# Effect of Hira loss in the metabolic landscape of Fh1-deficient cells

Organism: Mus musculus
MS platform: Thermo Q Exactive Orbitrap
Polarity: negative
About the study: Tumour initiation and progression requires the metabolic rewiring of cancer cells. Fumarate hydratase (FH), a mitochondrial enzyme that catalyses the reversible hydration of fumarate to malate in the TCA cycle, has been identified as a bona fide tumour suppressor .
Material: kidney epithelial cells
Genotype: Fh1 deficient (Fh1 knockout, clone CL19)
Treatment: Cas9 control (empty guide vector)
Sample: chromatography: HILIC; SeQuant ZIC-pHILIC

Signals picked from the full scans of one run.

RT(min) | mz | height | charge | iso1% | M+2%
7.81 | 351.178 | 6.2e5 | 1 | 21 | -
7.81 | 211.002 | 4.2e5 | - | - | -
7.81 | 100.986 | 2.0e5 | - | - | -
7.81 | 106.041 | 1.3e5 | - | - | -
7.81 | 167.054 | 1.3e5 | - | - | -
7.81 | 152.072 | 9.3e4 | - | - | -
7.81 | 117.056 | 8.2e4 | - | - | -
7.81 | 381.141 | 6.6e4 | - | - | -
7.83 | 321.087 | 1.3e5 | - | - | -
7.83 | 110.000 | 9.1e4 | - | - | -
7.83 | 141.067 | 9.1e4 | - | - | -
7.83 | 355.125 | 7.9e4 | - | - | -
7.83 | 128.072 | 7.5e4 | - | - | -
7.83 | 189.132 | 7.1e4 | - | - | -
7.85 | 125.900 | 2.0e5 | - | - | -
7.85 | 131.072 | 7.5e4 | - | - | -
7.87 | 168.050 | 6.8e5 | - | - | -
7.87 | 222.792 | 2.1e5 | - | - | -
7.87 | 381.204 | 2.0e5 | - | - | -
7.87 | 310.115 | 1.9e5 | - | - | -
7.87 | 399.133 | 1.8e5 | - | - | -
7.87 | 355.173 | 1.2e5 | - | - | -
7.87 | 102.038 | 7.5e4 | - | - | -
7.87 | 82.030 | 7.2e4 | - | - | -
7.87 | 121.041 | 6.7e4 | - | - | -
7.89 | 173.093 | 5.2e5 | 1 | 10 | -
7.89 | 80.917 | 2.5e5 | - | - | -
7.89 | 205.072 | 1.3e5 | - | - | -
7.89 | 346.118 | 1.3e5 | - | - | -
7.89 | 262.145 | 8.3e4 | - | - | -
7.90 | 335.050 | 2.6e5 | - | - | -
7.90 | 164.039 | 1.8e5 | - | - | -
7.90 | 364.024 | 1.2e5 | - | - | -
7.92 | 79.957 | 7.4e4 | - | - | -
7.94 | 194.906 | 1.8e5 | - | - | -
7.94 | 247.041 | 9.1e4 | - | - | -
7.94 | 421.170 | 8.8e4 | - | - | -
7.96 | 206.047 | 2.3e5 | - | - | -
7.96 | 441.001 | 1.1e5 | - | - | -
7.96 | 219.187 | 9.6e4 | - | - | -
7.96 | 272.063 | 8.5e4 | - | - | -
7.98 | 233.078 | 1.2e5 | - | - | -
8.00 | 125.900 | 2.2e5 | - | - | -
8.00 | 161.057 | 1.7e5 | - | - | -
8.00 | 99.056 | 1.3e5 | - | - | -
8.00 | 167.054 | 1.1e5 | - | - | -
8.00 | 198.955 | 9.9e4 | - | - | -
8.00 | 142.917 | 6.7e4 | - | - | -
8.02 | 377.143 | 3.6e5 | 1 | 17 | -
8.02 | 78.919 | 2.3e5 | - | - | -
8.02 | 254.883 | 1.6e5 | - | - | -
8.02 | 266.741 | 1.4e5 | - | - | -
8.02 | 444.200 | 1.1e5 | - | - | -
8.02 | 412.075 | 6.9e4 | - | - | -
8.04 | 343.064 | 2.3e5 | - | - | -
8.04 | 173.958 | 1.6e5 | - | - | -
8.04 | 328.156 | 1.2e5 | - | - | -
8.04 | 302.001 | 8.6e4 | - | - | -
8.06 | 286.913 | 1.3e5 | - | - | -
8.08 | 235.954 | 1.6e5 | - | - | -
8.08 | 252.885 | 1.5e5 | - | - | -
8.08 | 268.740 | 1.3e5 | - | - | -
8.08 | 111.045 | 8.9e4 | - | - | -
8.08 | 237.092 | 7.3e4 | - | - | -
8.10 | 154.948 | 2.4e5 | - | - | -
8.10 | 232.925 | 2.0e5 | - | - | -
8.10 | 312.973 | 7.9e4 | - | - | -
8.10 | 411.091 | 7.1e4 | - | - | -
8.12 | 174.955 | 9.7e4 | - | - | -
8.14 | 355.098 | 1.2e5 | - | - | -
8.14 | 135.082 | 1.2e5 | - | - | -
8.14 | 250.037 | 1.1e5 | - | - | -
8.14 | 313.932 | 7.6e4 | - | - | -
8.18 | 245.115 | 4.7e5 | 1 | 11 | -
8.18 | 369.099 | 7.8e4 | - | - | -
8.20 | 192.052 | 3.2e5 | - | - | -
8.20 | 125.900 | 2.3e5 | - | - | -
8.20 | 180.813 | 7.1e4 | - | - | -
8.22 | 419.012 | 1.2e5 | - | - | -
8.22 | 167.054 | 1.1e5 | - | - | -
8.22 | 221.150 | 7.7e4 | - | - | -
8.24 | 202.084 | 1.6e5 | - | - | -
8.25 | 125.900 | 2.0e5 | - | - | -
8.25 | 78.958 | 1.1e5 | - | - | -
8.25 | 213.186 | 1.1e5 | - | - | -
8.25 | 245.030 | 1.1e5 | - | - | -
8.25 | 456.132 | 6.7e4 | - | - | -
8.27 | 79.956 | 1.0e5 | - | - | -
8.27 | 171.078 | 7.2e4 | - | - | -
8.29 | 95.976 | 1.6e5 | - | - | -
8.29 | 155.002 | 1.4e5 | - | - | -
8.29 | 78.958 | 9.3e4 | - | - | -
8.29 | 141.056 | 7.8e4 | - | - | -
8.31 | 80.917 | 3.5e5 | - | - | -
8.31 | 220.793 | 1.7e5 | - | - | -
8.33 | 103.999 | 7.6e5 | - | - | -
8.33 | 162.980 | 6.9e4 | - | - | -
8.35 | 166.062 | 1.2e5 | - | - | -
8.35 | 623.215 | 7.5e4 | - | - | -
8.37 | 368.125 | 6.4e5 | - | - | -
8.37 | 224.791 | 1.8e5 | - | - | -
8.37 | 784.151 | 1.5e5 | 1 | 42 | -
8.37 | 379.126 | 1.0e5 | - | - | -
8.37 | 252.925 | 8.1e4 | - | - | -
8.37 | 188.068 | 7.9e4 | - | - | -
8.37 | 298.990 | 6.9e4 | - | - | -
8.37 | 266.152 | 6.8e4 | - | - | -
8.39 | 85.029 | 5.9e5 | - | - | -
8.39 | 232.094 | 3.7e5 | - | - | -
8.39 | 473.240 | 2.0e5 | - | - | -
8.39 | 225.077 | 1.7e5 | - | - | -
8.39 | 427.127 | 1.3e5 | - | - | -
8.39 | 99.045 | 1.3e5 | - | - | -
8.39 | 418.190 | 1.2e5 | - | - | -
8.39 | 158.054 | 9.5e4 | - | - | -
8.39 | 336.131 | 9.0e4 | - | - | -
8.39 | 285.099 | 6.9e4 | - | - | -
8.39 | 421.170 | 6.6e4 | - | - | -
8.41 | 174.947 | 1.6e5 | - | - | -
8.41 | 149.097 | 1.2e5 | - | - | -
8.41 | 126.056 | 9.1e4 | - | - | -
8.41 | 277.109 | 7.5e4 | - | - | -
8.41 | 145.062 | 7.3e4 | - | - | -
8.41 | 124.992 | 7.1e4 | - | - | -
8.41 | 271.119 | 7.0e4 | - | - | -
8.43 | 463.095 | 4.2e5 | - | - | -
8.43 | 438.986 | 2.8e5 | - | - | -
8.43 | 541.072 | 1.6e5 | - | - | -
8.43 | 462.098 | 1.4e5 | - | - | -
8.43 | 72.993 | 1.3e5 | - | - | -
8.43 | 447.100 | 1.0e5 | - | - | -
8.43 | 632.257 | 8.7e4 | - | - | -
8.43 | 248.058 | 8.4e4 | - | - | -
8.43 | 144.039 | 7.8e4 | - | - | -
8.45 | 283.031 | 8.6e5 | - | - | -
8.45 | 73.029 | 5.2e5 | - | - | -
8.45 | 146.046 | 2.6e5 | - | - | -
8.45 | 300.113 | 1.6e5 | - | - | -
8.45 | 184.109 | 1.3e5 | - | - | -
8.45 | 601.233 | 1.1e5 | - | - | -
8.45 | 216.060 | 1.1e5 | - | - | -
8.45 | 194.083 | 9.3e4 | - | - | -
8.45 | 127.051 | 9.3e4 | - | - | -
8.45 | 196.098 | 9.2e4 | - | - | -
8.45 | 239.024 | 7.4e4 | - | - | -
8.47 | 125.025 | 1.7e5 | - | - | -
8.47 | 307.167 | 9.6e4 | - | - | -
8.47 | 178.072 | 9.3e4 | - | - | -
8.47 | 401.077 | 9.0e4 | - | - | -
8.47 | 437.989 | 7.9e4 | - | - | -
8.47 | 299.100 | 7.3e4 | - | - | -
8.47 | 120.046 | 6.9e4 | - | - | -
8.47 | 231.051 | 6.6e4 | - | - | -
8.49 | 246.058 | 8.9e5 | - | - | -
8.49 | 219.046 | 3.6e5 | - | - | -
8.49 | 293.011 | 3.5e5 | - | - | -
8.49 | 183.083 | 2.9e5 | - | - | -
8.49 | 217.036 | 2.8e5 | - | - | -
8.49 | 295.008 | 1.1e5 | - | - | -
8.49 | 309.102 | 1.1e5 | - | - | -
8.49 | 219.034 | 9.7e4 | - | - | -
8.51 | 167.058 | 8.1e5 | 1 | 14 | -
8.51 | 253.087 | 6.0e5 | - | - | -
8.51 | 79.956 | 1.1e5 | - | - | -
8.51 | 137.987 | 1.0e5 | - | - | -
8.51 | 368.157 | 8.5e4 | - | - | -
8.53 | 71.014 | 7.8e5 | - | - | -
8.53 | 273.121 | 5.9e5 | - | - | -
8.53 | 74.024 | 2.0e5 | - | - | -
8.53 | 170.102 | 1.9e5 | - | - | -
8.53 | 319.071 | 1.3e5 | - | - | -
8.53 | 325.185 | 1.2e5 | - | - | -
8.53 | 353.110 | 1.2e5 | - | - | -
8.53 | 320.030 | 1.1e5 | - | - | -
8.53 | 419.176 | 1.0e5 | - | - | -
8.53 | 270.100 | 8.2e4 | - | - | -
8.53 | 282.135 | 8.0e4 | - | - | -
8.53 | 522.200 | 7.5e4 | - | - | -
8.53 | 439.986 | 7.1e4 | - | - | -
8.54 | 297.048 | 2.0e5 | - | - | -
8.54 | 330.123 | 1.2e5 | - | - | -
8.54 | 391.149 | 1.1e5 | - | - | -
8.54 | 406.173 | 9.8e4 | - | - | -
8.54 | 259.986 | 9.7e4 | - | - | -
8.54 | 188.057 | 8.7e4 | - | - | -
8.54 | 549.186 | 8.2e4 | - | - | -
8.54 | 365.110 | 7.8e4 | - | - | -
8.56 | 360.012 | 4.6e5 | - | - | -
8.56 | 393.134 | 3.0e5 | 1 | 22 | -
8.56 | 296.115 | 2.3e5 | - | - | -
8.56 | 141.003 | 2.2e5 | - | - | -
8.56 | 242.104 | 1.9e5 | - | - | -
8.56 | 461.161 | 1.3e5 | - | - | -
8.56 | 145.124 | 1.1e5 | - | - | -
8.56 | 383.120 | 1.0e5 | - | - | -
8.56 | 311.134 | 9.3e4 | - | - | -
8.56 | 315.110 | 9.1e4 | - | - | -
8.56 | 185.093 | 8.5e4 | - | - | -
8.56 | 328.141 | 8.3e4 | - | - | -
8.56 | 153.092 | 7.3e4 | - | - | -
8.58 | 211.084 | 6.2e5 | - | - | -
8.58 | 80.917 | 4.3e5 | - | - | -
8.58 | 118.046 | 2.9e5 | - | - | -
8.58 | 308.058 | 2.4e5 | - | - | -
8.58 | 194.119 | 1.6e5 | - | - | -
8.58 | 224.093 | 1.4e5 | - | - | -
8.58 | 110.976 | 1.3e5 | - | - | -
8.58 | 323.080 | 1.1e5 | - | - | -
8.58 | 126.905 | 1.0e5 | - | - | -
8.58 | 312.146 | 9.5e4 | - | - | -
8.58 | 186.077 | 9.0e4 | - | - | -
8.58 | 275.093 | 8.5e4 | - | - | -
8.58 | 313.094 | 7.0e4 | - | - | -
8.58 | 274.124 | 6.7e4 | - | - | -
8.60 | 417.189 | 6.0e5 | 1 | 27 | -
8.60 | 164.036 | 2.5e5 | - | - | -
8.60 | 307.095 | 2.4e5 | - | - | -
8.60 | 254.104 | 1.7e5 | - | - | -
8.60 | 257.067 | 1.1e5 | - | - | -
8.60 | 210.077 | 1.1e5 | - | - | -
8.60 | 140.987 | 8.0e4 | - | - | -
8.62 | 292.017 | 6.5e5 | - | - | -
8.62 | 87.009 | 6.4e5 | - | - | -
8.62 | 265.149 | 5.7e5 | 1 | 22 | -
8.62 | 118.056 | 4.5e5 | - | - | -
8.62 | 282.099 | 2.6e5 | - | - | -
8.62 | 118.045 | 2.4e5 | - | - | -
8.62 | 311.169 | 1.6e5 | - | - | -
8.62 | 217.072 | 1.5e5 | - | - | -
8.62 | 214.072 | 1.4e5 | - | - | -
8.62 | 207.103 | 1.4e5 | - | - | -
8.62 | 178.018 | 1.4e5 | - | - | -
8.62 | 90.028 | 1.3e5 | - | - | -
8.62 | 127.040 | 1.3e5 | - | - | -
8.62 | 118.017 | 1.1e5 | - | - | -
8.62 | 449.168 | 1.1e5 | - | - | -
8.62 | 312.114 | 1.1e5 | - | - | -
8.62 | 344.151 | 1.0e5 | - | - | -
8.64 | 74.530 | 4.6e5 | - | - | -
8.64 | 300.131 | 4.4e5 | - | - | -
8.64 | 370.125 | 3.7e5 | - | - | -
8.64 | 280.104 | 3.6e5 | - | - | -
8.64 | 308.116 | 2.7e5 | - | - | -
8.64 | 340.071 | 2.4e5 | - | - | -
8.64 | 386.183 | 2.0e5 | - | - | -
8.64 | 231.088 | 1.9e5 | - | - | -
8.64 | 402.089 | 1.4e5 | - | - | -
8.64 | 196.029 | 1.3e5 | - | - | -
8.64 | 212.055 | 1.3e5 | - | - | -
8.64 | 470.180 | 1.3e5 | - | - | -
8.64 | 328.126 | 1.2e5 | - | - | -
8.64 | 272.115 | 1.1e5 | - | - | -
8.64 | 283.083 | 1.0e5 | - | - | -
8.64 | 123.009 | 8.5e4 | - | - | -
8.66 | 259.092 | 7.6e5 | 1 | 11 | -
8.66 | 229.072 | 6.2e5 | - | - | -
8.66 | 74.025 | 5.8e5 | - | - | -
8.66 | 245.096 | 3.7e5 | - | - | -
8.66 | 189.077 | 1.7e5 | - | - | -
8.66 | 158.044 | 8.8e4 | - | - | -
8.68 | 217.048 | 5.0e5 | - | - | -
8.68 | 246.058 | 4.6e5 | - | - | -
8.68 | 310.130 | 4.6e5 | - | - | -
8.68 | 78.919 | 3.8e5 | - | - | -
8.68 | 240.088 | 3.1e5 | - | - | -
8.68 | 125.901 | 2.6e5 | - | - | -
8.68 | 375.155 | 2.6e5 | - | - | -
8.68 | 259.083 | 2.5e5 | - | - | -
8.68 | 215.023 | 2.3e5 | - | - | -
8.68 | 140.011 | 2.0e5 | - | - | -
8.68 | 200.054 | 1.8e5 | - | - | -
8.68 | 211.062 | 1.7e5 | - | - | -
8.68 | 151.040 | 1.5e5 | - | - | -
8.68 | 255.088 | 1.3e5 | - | - | -
8.68 | 178.840 | 1.1e5 | - | - | -
8.68 | 245.104 | 1.0e5 | - | - | -
8.68 | 261.984 | 9.9e4 | - | - | -
8.68 | 322.096 | 9.8e4 | - | - | -
8.68 | 307.085 | 9.6e4 | - | - | -
8.68 | 190.016 | 8.6e4 | - | - | -
8.68 | 140.035 | 8.3e4 | - | - | -
8.68 | 141.012 | 7.6e4 | - | - | -
8.70 | 71.014 | 9.0e5 | - | - | -
8.70 | 311.110 | 7.2e5 | - | - | -
8.70 | 118.055 | 4.1e5 | - | - | -
8.70 | 298.129 | 3.6e5 | - | - | -
8.70 | 444.087 | 2.4e5 | - | - | -
8.70 | 486.165 | 2.2e5 | - | - | -
8.70 | 118.057 | 1.9e5 | - | - | -
8.70 | 540.228 | 1.0e5 | - | - | -
8.70 | 468.154 | 9.5e4 | - | - | -
8.70 | 244.099 | 9.2e4 | - | - | -
8.70 | 191.057 | 9.0e4 | - | - | -
8.70 | 247.138 | 9.0e4 | - | - | -
8.72 | 445.084 | 8.5e5 | 1 | 16 | -
8.72 | 85.029 | 6.0e5 | - | - | -
8.72 | 307.104 | 4.6e5 | - | - | -
8.72 | 243.088 | 4.4e5 | - | - | -
8.72 | 119.048 | 2.7e5 | - | - | -
8.72 | 298.133 | 2.7e5 | - | - | -
8.72 | 376.093 | 2.5e5 | - | - | -
8.72 | 240.144 | 1.6e5 | - | - | -
8.72 | 83.014 | 1.6e5 | - | - | -
8.72 | 174.077 | 1.1e5 | - | - | -
8.72 | 174.049 | 1.0e5 | - | - | -
8.72 | 170.046 | 9.0e4 | - | - | -
8.74 | 196.055 | 3.9e5 | - | - | -
8.74 | 80.965 | 3.8e5 | - | - | -
8.74 | 269.104 | 2.4e5 | - | - | -
8.74 | 91.778 | 2.3e5 | - | - | -
8.74 | 385.117 | 2.3e5 | - | - | -
8.74 | 188.093 | 1.7e5 | - | - | -
8.74 | 397.117 | 1.7e5 | - | - | -
8.74 | 172.993 | 1.7e5 | - | - | -
8.74 | 342.135 | 1.5e5 | - | - | -
8.74 | 385.151 | 1.0e5 | - | - | -
8.74 | 586.244 | 9.4e4 | - | - | -
8.74 | 317.125 | 9.2e4 | - | - | -
8.74 | 354.073 | 8.7e4 | - | - | -
8.74 | 275.078 | 7.4e4 | - | - | -
8.74 | 259.105 | 7.2e4 | - | - | -
8.76 | 383.101 | 8.1e5 | - | - | -
8.76 | 217.049 | 4.7e5 | - | - | -
8.76 | 222.062 | 1.8e5 | - | - | -
8.76 | 256.087 | 1.8e5 | - | - | -
8.76 | 141.020 | 1.6e5 | - | - | -
8.76 | 210.081 | 1.6e5 | - | - | -
8.76 | 326.125 | 1.2e5 | - | - | -
8.76 | 277.087 | 1.1e5 | - | - | -
8.76 | 258.099 | 9.3e4 | - | - | -
8.76 | 164.083 | 8.3e4 | - | - | -
8.76 | 211.002 | 8.3e4 | - | - | -
8.76 | 148.044 | 8.2e4 | - | - | -
8.77 | 546.174 | 7.6e5 | - | - | -
8.77 | 277.034 | 6.1e5 | - | - | -
8.77 | 418.173 | 4.0e5 | - | - | -
8.77 | 244.120 | 3.0e5 | - | - | -
8.77 | 282.034 | 2.5e5 | - | - | -
8.77 | 116.929 | 2.1e5 | - | - | -
8.77 | 239.093 | 2.0e5 | - | - | -
8.77 | 185.065 | 1.4e5 | - | - | -
8.77 | 175.062 | 1.1e5 | - | - | -
8.77 | 218.079 | 1.0e5 | - | - | -
8.77 | 155.083 | 9.9e4 | - | - | -
8.77 | 327.109 | 9.4e4 | - | - | -
8.77 | 177.041 | 9.4e4 | - | - | -
8.77 | 399.132 | 7.3e4 | - | - | -
8.79 | 87.009 | 6.9e5 | - | - | -
8.79 | 390.145 | 5.8e5 | - | - | -
8.79 | 131.035 | 5.6e5 | - | - | -
8.79 | 149.046 | 2.7e5 | - | - | -
8.79 | 99.009 | 1.3e5 | - | - | -
8.79 | 211.134 | 1.0e5 | - | - | -
8.79 | 401.077 | 9.9e4 | - | - | -
8.79 | 102.038 | 8.4e4 | - | - | -
8.79 | 384.121 | 7.9e4 | - | - | -
8.81 | 308.099 | 8.8e5 | 1 | 17 | -
8.81 | 382.105 | 2.1e5 | - | - | -
8.81 | 95.014 | 1.9e5 | - | - | -
8.81 | 245.067 | 1.6e5 | - | - | -
8.81 | 111.009 | 1.3e5 | - | - | -
8.81 | 265.048 | 9.2e4 | - | - | -
8.81 | 166.047 | 8.4e4 | - | - | -
8.81 | 647.249 | 7.9e4 | - | - | -
8.81 | 82.030 | 7.7e4 | - | - | -
8.83 | 205.053 | 2.1e5 | - | - | -
8.83 | 79.956 | 1.4e5 | - | - | -
8.83 | 202.073 | 1.1e5 | - | - | -
8.83 | 230.076 | 7.7e4 | - | - | -
8.83 | 144.030 | 7.1e4 | - | - | -
8.85 | 98.967 | 6.6e5 | - | - | -
8.85 | 183.083 | 1.7e5 | - | - | -
8.85 | 205.160 | 1.6e5 | - | - | -
8.85 | 110.072 | 1.2e5 | - | - | -
8.85 | 271.083 | 1.2e5 | - | - | -
8.85 | 313.052 | 9.6e4 | - | - | -
8.85 | 171.078 | 7.9e4 | - | - | -
8.87 | 382.049 | 7.0e5 | - | - | -
8.87 | 297.973 | 6.0e5 | - | - | -
8.87 | 436.114 | 2.3e5 | - | - | -
8.87 | 278.982 | 1.8e5 | - | - | -
8.87 | 375.951 | 1.0e5 | - | - | -
8.87 | 364.039 | 8.4e4 | - | - | -
8.87 | 431.092 | 6.6e4 | - | - | -
8.89 | 555.156 | 1.8e5 | - | - | -
8.89 | 141.092 | 1.5e5 | - | - | -
8.89 | 384.105 | 1.2e5 | - | - | -
8.89 | 554.159 | 1.0e5 | - | - | -
8.91 | 87.009 | 6.0e5 | - | - | -
8.91 | 79.957 | 3.8e5 | - | - | -
8.91 | 306.067 | 2.8e5 | - | - | -
8.91 | 167.054 | 1.1e5 | - | - | -
8.91 | 166.062 | 9.0e4 | - | - | -
8.91 | 221.151 | 7.7e4 | - | - | -
8.93 | 271.005 | 5.9e5 | - | - | -
8.93 | 125.900 | 2.3e5 | - | - | -
8.93 | 127.007 | 2.1e5 | - | - | -
8.93 | 433.114 | 1.8e5 | - | - | -
8.93 | 123.993 | 1.7e5 | - | - | -
8.93 | 164.000 | 1.7e5 | - | - | -
